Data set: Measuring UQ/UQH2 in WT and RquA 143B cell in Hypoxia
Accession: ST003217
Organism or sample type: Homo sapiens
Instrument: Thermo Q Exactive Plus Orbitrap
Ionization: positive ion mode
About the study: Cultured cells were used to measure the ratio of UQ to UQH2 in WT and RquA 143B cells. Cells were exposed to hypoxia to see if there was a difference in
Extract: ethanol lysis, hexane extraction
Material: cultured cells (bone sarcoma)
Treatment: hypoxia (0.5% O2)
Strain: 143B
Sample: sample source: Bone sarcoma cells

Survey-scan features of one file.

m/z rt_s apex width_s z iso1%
854.552 153 9.7e4 4 - -
829.690 153 7.2e4 10 - -
805.546 153 7.0e4 3 - -
829.549 153 6.6e4 4 - -
760.215 153 5.6e4 2 1 59
694.561 153 5.5e4 14 - -
889.573 153 5.3e4 1 - -
746.886 153 4.7e4 5 - -
906.597 153 4.4e4 12 - -
826.669 154 1.5e5 89 - -
859.594 154 5.8e4 5 - -
894.689 154 5.0e4 13 1 58
872.699 154 4.1e4 7 - -
876.551 154 3.8e4 4 - -
731.576 154 6.8e4 2 - -
849.659 154 6.5e4 0 - -
842.686 154 9.3e4 4 - -
869.097 154 7.3e4 9 - -
889.576 154 4.0e4 1 - -
868.576 154 6.5e4 2 - -
678.514 154 6.1e4 1 - -
738.541 154 4.6e4 2 - -
678.508 155 5.8e4 9 - -
651.534 155 4.0e4 8 - -
843.732 155 5.7e4 7 - -
781.582 155 8.1e4 3 - -
849.665 155 6.6e4 3 - -
828.550 155 6.6e4 4 - -
846.656 155 6.4e4 1 - -
847.635 155 4.3e4 3 - -
664.453 155 4.3e4 2 - -
706.745 155 3.5e4 6 - -
647.457 156 1.4e5 1 1 53
680.483 156 6.3e4 2 - -
701.558 156 3.8e4 2 - -
849.674 156 5.6e4 1 - -
678.518 157 4.2e4 1 - -
884.600 157 3.7e4 5 - -
781.589 157 6.4e4 3 - -
740.544 157 5.7e4 1 - -
